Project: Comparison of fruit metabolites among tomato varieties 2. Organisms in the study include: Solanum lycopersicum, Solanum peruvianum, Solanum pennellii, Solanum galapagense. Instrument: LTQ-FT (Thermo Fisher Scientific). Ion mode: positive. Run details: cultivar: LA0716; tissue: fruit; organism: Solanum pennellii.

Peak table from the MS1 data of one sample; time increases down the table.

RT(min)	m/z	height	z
0.16	235.181	3.6e5	-
0.27	609.288	7.7e5	1
0.27	810.428	5.0e5	2
0.27	308.003	3.3e5	-
0.27	310.000	3.3e5	-
0.47	235.181	2.7e5	-
0.57	609.287	7.9e5	1
0.70	235.181	2.7e5	-
0.85	609.287	1.3e6	-
0.85	310.000	5.0e5	-
0.87	811.417	2.5e5	-
0.95	308.002	4.3e5	-
1.00	235.181	2.3e5	-
1.03	609.286	8.3e5	1
1.03	810.425	5.3e5	-
1.13	235.181	3.0e5	1
1.28	235.181	3.3e5	1
1.31	609.281	1.5e6	-
1.31	810.417	1.1e6	2
1.33	308.001	6.3e5	1
1.39	235.181	3.2e5	1
1.56	609.288	1.3e6	1
1.56	810.429	9.6e5	1
1.56	310.000	5.3e5	-
1.72	308.001	5.3e5	-
1.72	309.998	4.4e5	-
1.74	235.181	2.7e5	1
1.90	609.289	9.1e5	-
1.90	810.430	5.4e5	1
1.90	308.003	3.7e5	-
1.98	308.001	4.4e5	-
2.11	308.002	4.6e5	1
2.11	235.181	2.7e5	1
2.18	810.427	6.3e5	1
2.18	610.291	3.5e5	-
2.21	308.001	4.8e5	-
2.21	309.998	4.6e5	1
2.34	609.286	8.8e5	1
2.34	810.426	6.0e5	2
2.34	310.000	3.7e5	1
2.34	235.182	1.9e5	-
2.59	235.181	2.5e5	-
2.67	235.181	2.5e5	-
2.72	235.181	2.1e5	-
2.81	610.290	2.7e5	-
2.89	308.002	4.8e5	-
3.05	308.001	5.6e5	-
3.13	810.417	1.1e6	2
3.13	309.998	5.9e5	1
3.13	610.286	5.0e5	-
3.13	235.181	3.2e5	1
3.34	308.001	5.2e5	-
3.37	235.181	2.7e5	-
3.48	235.181	2.3e5	-
3.56	308.002	3.2e5	1
3.67	810.415	6.4e5	-
3.75	310.000	3.3e5	-
3.78	235.181	2.5e5	-
3.94	609.288	7.5e5	1
3.94	308.003	3.3e5	1
3.94	811.431	2.4e5	-
4.08	235.181	3.0e5	1
4.13	609.288	1.1e6	1
4.13	810.428	8.5e5	1
4.13	308.003	5.1e5	1
4.13	235.181	2.5e5	1
4.32	810.418	8.5e5	2
4.32	308.001	5.9e5	1
4.32	610.286	4.1e5	-
4.40	235.181	2.5e5	-
4.51	308.003	3.4e5	1
4.51	610.291	3.1e5	-
4.67	610.290	3.0e5	-
4.70	235.181	2.5e5	1
4.81	811.424	2.8e5	-
4.89	609.288	8.2e5	-
4.89	310.000	3.4e5	-
4.89	235.182	2.0e5	-
5.11	810.415	7.8e5	1
5.11	309.998	4.6e5	1
5.11	610.285	3.8e5	-
5.11	235.181	2.9e5	-
5.22	810.428	5.8e5	2
5.22	309.999	3.3e5	-
5.30	609.287	8.9e5	1
5.30	308.003	3.5e5	1
5.36	235.181	2.6e5	1
5.47	610.291	2.8e5	-
5.58	309.998	4.2e5	1
5.58	235.181	3.0e5	1
5.69	609.287	8.3e5	-
5.69	810.928	4.8e5	2
5.69	310.000	3.3e5	-
5.69	308.003	3.2e5	-
5.80	308.001	4.7e5	1
5.85	235.181	2.4e5	-
5.99	609.287	1.0e6	-
5.99	810.427	7.8e5	2
5.99	308.002	4.0e5	-
5.99	310.000	4.0e5	1
